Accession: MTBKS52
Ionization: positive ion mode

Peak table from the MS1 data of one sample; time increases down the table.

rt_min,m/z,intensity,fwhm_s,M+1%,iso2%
2.74,112.967,8.6e0,5,-,-
2.76,246.150,1.4e1,2,-,-
2.77,172.002,8.1e0,4,-,-
2.77,361.190,3.0e0,3,-,-
2.78,308.096,3.7e1,6,-,-
2.79,169.979,1.2e1,6,-,-
2.80,158.082,1.0e1,6,-,-
2.80,130.005,4.1e0,4,-,-
2.81,157.033,4.1e0,5,-,-
2.82,111.021,3.0e1,21,-,-
2.82,117.941,1.6e1,6,-,-
2.84,143.964,1.3e1,3,-,-
2.85,185.983,9.1e0,5,-,-
2.85,100.512,8.1e0,3,-,-
2.86,114.973,1.3e1,4,-,-
2.86,102.019,7.1e0,4,-,-
2.87,100.011,4.1e0,4,-,-
2.88,172.001,7.1e0,4,-,-
2.88,131.970,5.1e0,4,-,-
2.89,169.979,1.4e1,4,-,-
2.89,204.972,2.0e0,3,-,-
2.90,160.007,4.1e0,4,-,-
2.91,139.029,5.7e0,3,-,-
2.92,111.019,3.1e1,7,-,-
2.92,159.970,1.2e1,4,-,-
2.93,126.954,7.1e0,6,-,-
2.93,158.006,1.9e1,7,-,-
2.93,135.101,1.7e1,3,-,-
2.93,114.969,1.3e1,7,-,-
2.93,258.884,6.2e0,6,-,-
2.94,208.941,4.1e0,5,-,-
2.95,100.507,1.2e1,3,-,-
2.95,171.153,7.1e0,4,-,-
2.95,157.037,3.0e0,3,-,-
2.96,111.986,1.8e1,18,-,-
2.96,149.951,7.1e0,5,-,-
2.96,113.022,3.0e0,3,-,-
2.97,112.017,1.3e1,7,-,-
3.01,102.093,1.1e1,4,-,-
3.01,130.011,7.1e0,4,-,-
3.02,158.008,1.4e1,6,-,-
3.02,138.969,4.1e0,8,-,-
3.03,139.994,9.5e0,6,-,-
3.03,102.014,7.1e0,5,-,-
3.03,100.954,2.0e0,4,-,-
3.04,111.990,1.0e1,4,-,-
3.04,171.995,1.2e1,10,-,-
3.04,117.941,7.1e0,5,-,-
3.04,153.020,3.0e0,4,-,-
3.05,111.518,3.0e0,4,-,-
3.06,112.961,1.2e1,9,-,-
3.07,113.017,3.4e0,3,-,-
3.08,117.964,8.1e0,4,-,-
3.08,187.970,5.1e0,5,-,-
3.09,235.144,2.2e1,3,-,-
3.10,185.983,4.1e0,4,-,-
3.12,102.090,1.0e1,6,-,-
3.12,116.076,3.0e0,5,-,-
3.12,313.910,3.0e0,3,-,-
3.14,115.969,1.6e1,6,-,-
3.14,111.977,1.3e1,6,-,-
3.14,456.057,2.0e0,6,-,-
3.15,187.963,5.1e0,6,-,-
3.15,125.980,4.1e0,6,-,-
3.15,700.159,9.1e0,4,-,-
3.16,156.964,1.3e1,4,-,-
3.16,275.900,8.1e0,5,-,-
3.16,111.519,5.1e0,8,-,-
3.17,117.942,9.1e0,9,-,-
3.18,100.510,9.1e0,8,-,-
3.20,130.067,1.3e1,4,-,-
3.20,261.146,8.1e0,2,-,-
3.20,149.032,6.1e0,3,-,-
3.20,190.076,6.1e0,4,-,-
3.20,445.031,3.0e0,4,-,-
3.21,110.021,1.1e1,4,-,-
3.21,146.063,7.1e0,5,-,-
3.21,100.012,3.0e0,5,-,-
3.22,483.050,2.9e1,3,-,-
3.22,140.050,8.3e0,2,-,-
3.23,207.068,1.2e1,4,-,-
3.23,142.969,8.6e0,10,-,-
3.23,789.198,6.1e0,4,-,-
3.23,202.960,3.0e0,4,-,-
3.26,112.960,9.1e0,3,-,-
3.26,562.258,3.2e1,3,-,-
3.26,140.999,6.8e0,5,-,-
3.26,241.888,6.1e0,2,-,-
3.26,131.974,5.1e0,8,-,-
3.27,100.006,3.0e0,5,-,-
3.29,420.147,1.5e1,3,-,-
3.29,115.963,1.5e1,8,-,-
3.30,186.962,3.7e1,15,-,-
3.30,171.990,9.1e0,4,-,-
3.30,137.961,7.1e0,3,-,-
3.31,100.512,9.1e0,8,-,-
3.31,374.239,7.1e0,3,-,-
3.32,160.982,2.0e0,3,-,-
3.32,143.960,1.0e1,7,-,-
3.32,114.973,8.4e0,6,-,-
3.32,303.885,5.6e0,5,-,-
3.32,185.989,4.1e0,3,-,-
3.32,183.962,3.1e0,6,-,-
3.34,757.238,3.0e1,3,-,-
3.34,448.254,4.1e0,3,-,-
3.35,223.993,5.1e0,5,-,-
3.35,569.284,3.0e0,5,-,-
3.36,730.172,2.9e1,3,-,-
3.36,158.004,2.1e1,15,-,-
3.36,201.006,6.1e0,8,-,-
3.37,112.519,5.1e0,7,-,-
3.39,182.980,2.5e1,3,-,-
3.39,154.997,1.6e1,7,-,-
3.39,110.016,1.2e1,4,-,-
3.40,153.000,3.0e0,4,-,-
3.41,117.938,7.1e0,4,-,-
3.43,201.013,1.0e1,4,-,-
3.43,512.105,4.1e0,3,-,-
3.43,119.054,2.0e0,5,-,-
3.43,111.982,1.6e1,5,-,-
3.43,444.193,5.1e0,4,-,-
3.45,276.891,4.1e0,3,-,-
3.46,147.047,1.0e1,5,-,-
3.46,125.984,3.0e0,4,-,-
3.47,156.973,8.9e0,6,-,-
3.48,102.010,6.1e0,3,-,-
3.48,160.963,4.1e0,4,-,-
3.48,300.205,3.0e0,5,-,-
3.48,115.972,1.5e1,5,-,-
3.48,114.965,8.2e0,5,-,-
3.48,467.150,4.1e0,4,-,-
3.48,138.987,3.0e0,4,-,-
3.49,137.988,4.1e0,3,-,-
3.50,102.093,9.1e0,5,-,-
3.51,119.061,3.0e0,4,-,-
3.53,145.932,1.1e1,3,-,-
3.53,458.127,6.1e0,4,-,-
3.54,115.965,1.6e1,6,-,-
3.55,347.140,2.0e1,3,-,-
3.55,162.030,3.0e0,5,-,-
3.56,110.018,1.5e1,9,-,-
3.56,117.940,1.0e1,9,-,-
3.56,114.976,1.0e1,8,-,-
3.56,102.012,6.1e0,6,-,-
3.57,112.022,1.6e1,3,-,-
3.59,149.953,6.1e0,5,-,-
3.59,199.984,4.1e0,2,-,-
3.59,680.079,2.6e1,4,-,-
3.59,614.150,1.3e1,2,-,-
3.59,601.086,3.0e0,6,-,-
3.59,102.036,3.0e0,3,-,-
3.60,1214.236,3.4e1,3,-,-
3.60,186.966,2.8e1,5,-,-
3.60,607.105,7.1e0,4,-,-
3.60,545.040,4.1e0,4,-,-
3.61,580.786,8.9e0,4,-,-
3.61,125.978,6.1e0,3,-,-
3.62,126.960,6.1e0,8,-,-
3.63,182.973,1.3e1,4,-,-
3.64,241.892,1.2e1,6,-,-
3.64,391.176,5.1e0,5,-,-
3.64,727.224,2.3e1,4,-,-
3.64,116.071,3.0e0,2,-,-
3.65,114.971,1.7e1,5,-,-
3.65,149.956,6.1e0,4,-,-
3.65,202.955,4.1e0,4,-,-
3.66,158.006,1.7e1,8,-,-
3.66,391.306,3.0e0,3,-,-
3.68,467.122,2.3e1,5,-,-
3.69,169.980,1.5e1,9,-,-
3.69,139.991,1.0e1,9,-,-
3.70,112.019,1.6e1,6,-,-
3.71,102.016,7.1e0,3,-,-
3.71,130.002,6.5e0,3,-,-
3.72,430.273,2.0e0,5,-,-
3.74,178.998,3.0e0,3,-,-
3.74,160.096,2.0e0,5,-,-
3.75,112.016,1.6e1,4,-,-
3.75,100.510,1.0e1,15,-,-
3.75,115.968,1.6e1,10,-,-
3.75,111.519,4.1e0,4,-,-
3.76,201.010,5.1e0,6,-,-
3.76,112.521,3.0e0,5,-,-
3.77,154.998,1.9e1,3,-,-
3.78,615.108,6.1e0,4,-,-
3.78,101.043,2.0e0,4,-,-
3.79,451.110,9.5e0,4,-,-
3.80,1214.225,3.6e1,3,-,-
3.80,580.876,1.1e1,3,-,-
3.81,607.611,2.3e1,6,-,-
3.81,603.129,1.9e1,3,-,-
3.81,143.963,1.1e1,4,-,-
3.81,158.004,1.0e1,2,-,-
3.81,317.532,8.1e0,3,-,-
3.82,407.172,1.5e1,10,-,-
3.83,186.961,3.3e1,10,-,-
3.83,156.968,9.1e0,5,-,-
3.84,130.012,8.1e0,5,-,-
3.85,339.559,1.9e1,6,-,-
3.85,712.088,3.0e0,5,-,-
3.86,564.140,2.8e1,4,-,-
3.86,1163.329,1.3e1,3,-,-
3.86,102.018,7.1e0,4,-,-
3.86,457.131,5.1e0,6,-,-
3.86,599.611,2.7e1,3,-,-
3.86,422.170,2.4e1,3,-,-
3.86,142.966,6.6e0,4,-,-
3.88,659.092,1.2e1,6,-,-
3.88,310.051,1.0e1,3,-,-
3.89,159.962,8.6e0,5,-,-
3.90,171.994,1.0e1,3,-,-
3.91,155.012,1.0e1,6,-,-
3.92,545.052,2.8e1,4,-,-
3.92,385.127,2.3e1,2,-,-
3.92,644.167,1.5e1,5,-,-
3.92,649.134,1.2e1,5,-,-
3.92,969.657,1.0e1,2,-,-
3.93,126.965,4.1e0,6,-,-
3.94,609.150,2.8e1,4,-,-
3.94,102.093,1.3e1,4,-,-
3.94,325.057,7.6e0,3,-,-
3.96,143.960,1.5e1,3,-,-
3.97,156.972,1.3e1,7,-,-
3.97,169.975,1.3e1,4,-,-
3.97,100.510,1.0e1,6,-,-
3.97,158.010,8.5e0,5,-,-
3.98,303.879,6.1e0,3,-,-
3.98,583.146,5.1e0,3,-,-
3.99,432.006,2.4e1,6,-,-
3.99,338.552,3.0e0,4,-,-
4.01,112.015,1.8e1,4,-,-
4.01,145.930,1.2e1,7,-,-
4.01,610.263,9.3e0,6,-,-
4.01,143.965,9.1e0,5,-,-
4.02,158.005,1.2e1,3,-,-
4.03,169.986,1.7e1,5,-,-
4.03,139.982,1.4e1,2,-,-
4.03,159.960,9.1e0,5,-,-
4.03,102.013,7.8e0,6,-,-
4.04,111.521,5.1e0,3,-,-
4.05,186.964,3.6e1,7,-,-
4.06,433.114,1.7e1,4,-,-
4.07,117.957,4.1e0,5,-,-
4.08,293.074,2.4e1,3,-,-
4.09,112.017,1.8e1,16,-,-
4.09,640.280,8.1e0,5,-,-
4.11,613.153,1.1e1,5,-,-
4.11,184.993,7.1e0,4,-,-
4.12,159.966,1.2e1,5,-,-
4.13,592.257,6.1e0,4,-,-
4.14,169.979,1.6e1,8,-,-
4.14,130.010,8.1e0,9,-,-
4.14,114.971,7.0e0,2,-,-
4.14,159.113,1.0e1,4,-,-
4.15,1185.249,3.1e1,3,-,-
4.15,618.577,2.7e1,3,-,-
4.15,603.106,2.1e1,3,-,-
4.15,1151.307,1.1e1,3,-,-
4.15,708.074,8.1e0,4,-,-
4.16,902.146,1.6e1,3,-,-
4.16,901.153,1.4e1,3,129,-
4.17,665.080,3.5e1,4,-,-
4.17,620.076,2.3e1,3,-,-
4.18,182.978,1.4e1,5,-,-
4.18,102.015,5.1e0,5,-,-
4.19,181.053,3.5e1,3,-,-
4.19,110.018,1.7e1,11,-,-
4.19,102.092,8.1e0,8,-,-
4.21,139.986,8.1e0,5,-,-
4.22,158.003,2.0e1,4,-,-
4.22,241.896,7.1e0,5,-,-
4.22,100.011,3.0e0,4,-,-
4.23,124.957,5.1e0,7,-,-
4.24,338.093,5.1e0,9,-,-
4.24,169.049,4.1e0,3,-,-
4.25,102.020,6.1e0,6,-,-
4.27,449.116,2.3e1,4,-,-
4.27,149.956,5.1e0,4,-,-
4.28,648.586,3.4e1,3,54,-
4.28,945.685,3.3e1,3,-,-
4.28,652.096,2.0e1,4,-,-
4.28,619.125,1.7e1,3,-,-
4.29,1213.292,1.8e1,3,-,-
4.29,677.081,4.1e0,3,-,-
4.31,339.092,2.5e1,2,-,-
4.32,143.964,1.1e1,8,-,-
4.32,159.969,9.1e0,5,-,-
4.34,112.019,2.0e1,8,-,-
4.36,741.211,2.8e1,3,-,-
4.36,145.939,1.5e1,4,-,-
4.36,611.159,1.9e1,4,-,-
4.36,102.090,9.1e0,3,-,-
4.36,201.005,8.1e0,8,-,-
4.36,142.962,7.1e0,9,-,-
4.37,536.227,2.7e1,2,-,-
4.38,597.173,3.2e1,3,-,-
4.38,100.510,1.1e1,7,-,-
4.39,147.043,1.3e1,4,-,-
4.39,112.956,1.2e1,6,-,-
4.40,771.201,2.8e1,3,-,-
4.40,799.170,8.3e0,3,-,-
4.40,130.009,8.1e0,5,-,-
4.41,1304.275,3.6e1,2,-,-
4.41,340.049,2.7e1,3,-,-
4.41,559.052,2.5e1,5,-,-
4.41,649.158,1.7e1,3,-,-
4.41,1466.308,1.4e1,3,-,-
4.41,581.181,5.1e0,4,-,-
4.42,516.035,6.1e0,4,-,-
4.43,219.104,2.2e1,3,-,-
4.44,143.036,4.3e0,5,-,-
4.45,171.995,1.0e1,3,-,-
4.46,577.154,1.6e1,5,-,-
4.46,115.964,1.4e1,5,-,-
4.46,112.962,9.6e0,3,-,-
4.47,579.181,3.1e1,10,-,-
4.47,468.241,2.5e1,2,-,-
4.50,100.512,1.1e1,7,-,-
4.50,241.882,7.1e0,6,-,-
4.51,112.020,1.8e1,5,-,-
4.51,102.093,1.1e1,7,-,-
4.52,184.992,6.1e0,4,-,-
4.52,115.969,1.8e1,12,-,-
4.53,686.180,5.1e0,4,-,-
4.54,145.930,7.4e0,3,-,-
4.54,165.986,5.1e0,4,-,-
4.55,130.011,1.1e1,5,-,-
4.56,171.995,1.4e1,5,-,-
4.56,156.967,1.0e1,7,-,-
4.57,711.182,9.1e0,3,-,-
4.58,609.192,2.2e1,4,-,-
4.58,158.005,1.5e1,10,-,-
4.58,612.176,5.1e0,4,-,-
4.59,117.938,1.0e1,6,-,-
4.61,143.957,9.1e0,3,-,-
4.61,461.761,8.6e0,3,-,-
4.61,149.956,8.1e0,4,-,-
4.61,107.074,6.1e0,5,-,-
4.61,100.014,4.1e0,5,-,-
4.62,110.020,2.2e1,10,-,-
4.62,625.185,2.2e1,6,-,-
4.62,378.096,1.7e1,3,-,-
4.62,223.136,1.1e1,3,-,-
4.62,683.168,5.3e0,4,-,-
4.63,234.072,4.1e0,3,-,-
4.64,434.023,7.1e0,3,-,-
4.66,468.245,3.1e1,3,-,-
4.66,117.954,6.1e0,3,-,-
4.67,165.056,1.0e1,3,-,-
4.68,102.096,7.1e0,5,-,-
4.68,577.156,2.8e1,11,-,-
4.69,112.520,3.4e0,6,-,-
4.70,111.979,1.1e1,4,-,-
4.72,110.017,1.8e1,6,-,-
4.72,159.964,1.3e1,5,-,-
4.72,114.974,1.2e1,4,-,-
4.72,156.977,1.1e1,4,-,-
4.72,140.958,6.1e0,7,-,-
4.75,479.128,1.0e1,4,-,-
4.76,102.091,8.1e0,3,-,-
4.78,158.006,1.9e1,4,-,-
4.78,303.880,6.1e0,5,-,-
4.79,171.996,1.6e1,7,-,-
4.81,100.510,1.1e1,5,-,-
4.81,112.962,7.1e0,4,-,-
4.82,143.960,1.3e1,6,-,-
4.82,114.970,1.0e1,3,-,-
4.82,102.010,6.9e0,4,-,-
4.82,334.975,5.5e0,4,-,-
4.83,117.935,3.0e0,4,-,-
4.84,827.675,1.3e1,2,-,-
4.85,742.649,2.0e1,3,-,-
4.85,169.983,1.2e1,3,-,-
4.85,1210.731,5.1e0,3,-,-
4.86,1595.354,3.6e1,3,-,-
4.87,797.668,3.0e1,3,101,-
4.87,1511.413,1.3e1,2,-,-
4.87,770.022,8.1e0,3,-,-
4.89,649.088,3.5e1,4,-,-
4.91,625.173,1.4e1,4,-,-
4.91,100.511,1.0e1,6,-,-
4.92,112.521,3.0e0,5,-,-
4.94,158.001,1.7e1,7,-,-
4.94,199.991,6.1e0,5,-,-
4.95,117.939,8.9e0,4,-,-
4.96,581.158,1.4e1,5,-,-
4.96,355.117,1.2e1,4,-,-
4.96,258.881,5.1e0,5,-,-
4.96,595.167,3.3e1,4,-,-
4.96,251.187,7.1e0,3,-,-
4.97,207.068,1.4e1,4,-,-
4.97,139.997,1.1e1,5,-,-
4.98,303.880,6.0e0,4,-,-
4.99,100.508,7.1e0,4,-,-
4.99,208.946,6.1e0,6,-,-
5.00,111.983,2.2e1,4,-,-
5.00,102.088,7.1e0,8,-,-
5.01,201.013,1.3e1,3,-,-
5.01,171.998,1.3e1,9,-,-
5.02,102.012,6.8e0,5,-,-
